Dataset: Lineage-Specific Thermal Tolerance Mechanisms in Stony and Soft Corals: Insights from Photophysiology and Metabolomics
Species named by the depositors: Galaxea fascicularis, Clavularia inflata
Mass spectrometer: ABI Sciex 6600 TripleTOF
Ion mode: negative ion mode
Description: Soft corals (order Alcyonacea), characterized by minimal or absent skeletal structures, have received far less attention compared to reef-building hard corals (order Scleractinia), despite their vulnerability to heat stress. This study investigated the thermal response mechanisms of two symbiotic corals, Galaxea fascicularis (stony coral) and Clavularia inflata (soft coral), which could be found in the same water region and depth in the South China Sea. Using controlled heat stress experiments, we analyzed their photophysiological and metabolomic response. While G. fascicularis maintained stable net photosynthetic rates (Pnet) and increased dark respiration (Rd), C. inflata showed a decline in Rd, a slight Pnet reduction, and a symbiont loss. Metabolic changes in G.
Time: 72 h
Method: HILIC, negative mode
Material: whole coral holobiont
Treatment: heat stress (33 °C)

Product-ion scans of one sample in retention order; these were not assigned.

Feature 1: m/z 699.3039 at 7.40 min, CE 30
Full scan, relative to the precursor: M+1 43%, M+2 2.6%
+++ 40-100%:
699.3026
++ 10-40%:
536.2351; 681.2877; 681.3250
+ 0-10%:
59.0131

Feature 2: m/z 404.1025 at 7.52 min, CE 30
+++ 40-100%:
61.9891
+ 0-10%:
59.0143; 154.0109; 385.9359

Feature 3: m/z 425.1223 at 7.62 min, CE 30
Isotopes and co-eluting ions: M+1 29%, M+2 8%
+++ 40-100%:
61.9891; 380.8833
++ 10-40%:
59.0137; 78.9553; 145.0648; 298.9105; 318.8578; 336.8882; 342.8600; 342.8838; 362.8125; 388.8407
+ 0-10%:
60.9937; 112.0400; 178.9608; 260.9509; 298.9238; 336.8573

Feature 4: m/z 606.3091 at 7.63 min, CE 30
+++ 40-100%:
513.3098; 543.3279
++ 10-40%:
61.9877; 265.1478; 426.2353; 526.6024; 533.7672; 591.7728; 597.7885
+ 0-10%:
59.0137; 115.0530; 141.0153; 145.0615; 243.0643; 513.2842; 562.6675

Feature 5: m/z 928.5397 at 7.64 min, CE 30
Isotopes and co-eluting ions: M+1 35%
+++ 40-100%:
928.5470
++ 10-40%:
910.5391

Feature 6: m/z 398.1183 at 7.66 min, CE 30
+++ 40-100%:
61.9889
++ 10-40%:
59.0117

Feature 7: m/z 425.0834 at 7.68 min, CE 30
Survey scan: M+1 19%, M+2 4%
+++ 40-100%:
61.9882; 88.9699; 128.0366; 171.0755; 249.0532
++ 10-40%:
59.0158; 72.9952; 119.0332; 120.0124; 215.0697; 231.0438; 280.9073; 336.8465; 344.9648; 362.8533; 362.8717
+ 0-10%:
86.0227; 101.0255; 127.0819; 127.0922; 146.0423; 153.0636; 153.0794; 175.0150; 209.0138; 254.9173; 298.9004; 300.8456; 336.8839; 342.8573; 342.8703; 362.9269

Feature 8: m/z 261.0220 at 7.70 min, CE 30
+++ 40-100%:
158.9248
++ 10-40%:
78.9574; 116.9548; 154.9671; 157.0111; 178.9492; 200.9908; 201.0109; 216.8979; 216.9191; 242.9127
+ 0-10%:
59.0174; 80.9167; 96.9709; 116.9685; 121.0265; 158.9964; 172.9612; 198.9037

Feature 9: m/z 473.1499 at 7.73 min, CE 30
+++ 40-100%:
61.9904; 265.1435; 428.8594; 429.0527; 437.2051
++ 10-40%:
59.0180; 89.0284; 141.0196; 394.8405
+ 0-10%:
43.0004

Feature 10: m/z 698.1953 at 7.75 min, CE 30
+++ 40-100%:
61.9887; 179.0554; 698.1982
++ 10-40%:
143.0318; 161.0436; 323.1023; 329.1079; 515.1572; 635.2024; 635.8994
+ 0-10%:
59.0144; 89.0278; 141.0151; 149.0536; 473.1591; 515.1777; 575.1915

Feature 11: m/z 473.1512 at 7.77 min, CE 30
+++ 40-100%:
59.0124; 61.9883; 141.0145; 436.7914; 436.8500
++ 10-40%:
89.0304; 101.0255; 179.0574; 265.1570; 366.9092; 384.8534; 410.8701; 436.8046; 436.9937

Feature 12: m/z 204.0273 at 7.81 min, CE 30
+++ 40-100%:
59.0141

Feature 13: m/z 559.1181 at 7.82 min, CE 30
+++ 40-100%:
559.1164
++ 10-40%:
541.1134
+ 0-10%:
61.9905; 301.0293; 395.1524; 430.0643; 430.0963; 541.1578

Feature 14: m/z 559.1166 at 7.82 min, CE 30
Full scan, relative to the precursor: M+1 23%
+++ 40-100%:
559.1193
++ 10-40%:
541.1172
+ 0-10%:
128.0392; 386.0916; 430.0673; 430.0922; 497.1320

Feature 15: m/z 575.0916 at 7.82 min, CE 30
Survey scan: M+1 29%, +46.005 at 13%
+++ 40-100%:
446.0665; 557.1013
++ 10-40%:
531.1063

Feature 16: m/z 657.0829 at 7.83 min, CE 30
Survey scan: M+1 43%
+++ 40-100%:
559.1196; 597.0727
++ 10-40%:
141.0126; 537.1207
+ 0-10%:
597.1169

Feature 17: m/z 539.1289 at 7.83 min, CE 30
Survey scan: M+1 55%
+++ 40-100%:
279.0558; 280.0628; 539.1227
++ 10-40%:
521.1235
+ 0-10%:
61.9878

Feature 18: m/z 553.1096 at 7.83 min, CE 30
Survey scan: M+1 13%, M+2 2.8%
+++ 40-100%:
535.0887; 553.1100
++ 10-40%:
141.0090; 295.0309; 362.0826; 406.0627; 424.0550; 424.0793; 535.1371
+ 0-10%:
128.0383; 424.0453

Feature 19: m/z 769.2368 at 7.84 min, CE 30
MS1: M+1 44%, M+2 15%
+++ 40-100%:
587.1976; 769.2480
++ 10-40%:
443.1563; 545.1846; 605.1764; 689.9666
+ 0-10%:
61.9878

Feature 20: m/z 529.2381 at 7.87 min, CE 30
+++ 40-100%:
512.2213
++ 10-40%:
59.0130; 286.1573; 300.1731; 414.2291
+ 0-10%:
127.0535; 265.1543; 383.1608

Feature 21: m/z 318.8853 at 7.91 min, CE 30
+++ 40-100%:
238.8932
+ 0-10%:
158.9240; 220.8788

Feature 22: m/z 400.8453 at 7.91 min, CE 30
+++ 40-100%:
340.8283
++ 10-40%:
260.8604
+ 0-10%:
59.0147; 241.0796; 339.7612

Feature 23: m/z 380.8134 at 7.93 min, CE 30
+++ 40-100%:
260.8599; 362.8070
++ 10-40%:
298.9006
+ 0-10%:
43.0008; 59.0136; 78.9621; 126.9037; 172.9577; 236.9152; 254.9265; 254.9657; 265.1555; 278.8627; 280.9357; 292.9249; 318.8488; 318.8834; 318.8946; 362.9044

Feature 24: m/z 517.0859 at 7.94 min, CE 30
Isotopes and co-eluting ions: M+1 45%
+++ 40-100%:
265.1480
++ 10-40%:
59.0170; 141.0168; 499.1656
+ 0-10%:
61.9901; 75.9079; 76.0369; 128.0450

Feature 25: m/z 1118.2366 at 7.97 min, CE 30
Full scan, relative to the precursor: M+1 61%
+++ 40-100%:
1118.2277
+ 0-10%:
1000.3465; 1038.2750

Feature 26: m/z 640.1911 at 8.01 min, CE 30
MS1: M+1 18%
+++ 40-100%:
61.9887
++ 10-40%:
580.1946; 640.1978
+ 0-10%:
59.0127; 141.0228; 578.2074

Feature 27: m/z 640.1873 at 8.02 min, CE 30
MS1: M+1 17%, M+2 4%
+++ 40-100%:
61.9895
++ 10-40%:
59.0138; 640.1799

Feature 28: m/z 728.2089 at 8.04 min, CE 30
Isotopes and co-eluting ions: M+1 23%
+++ 40-100%:
728.2084
++ 10-40%:
61.9893
+ 0-10%:
141.0172; 161.0453; 341.1088; 503.1537; 545.1730; 587.1824; 630.0124; 635.3865; 665.1954; 668.2372

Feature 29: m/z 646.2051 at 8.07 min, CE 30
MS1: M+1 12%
+++ 40-100%:
646.2047
+ 0-10%:
59.0131; 128.0349; 141.0234; 205.0635; 240.0695; 499.1606; 508.2277; 602.3401; 628.1590; 628.1818; 628.2029; 628.2258

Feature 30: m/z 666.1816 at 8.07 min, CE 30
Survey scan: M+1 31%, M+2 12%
+++ 40-100%:
666.1847
+ 0-10%:
128.0354; 162.0405; 179.0593; 279.0257; 279.0569; 341.1151; 390.0784; 390.0964; 408.0948; 537.1246; 537.1486; 630.1613; 644.1818; 648.1599; 648.2003
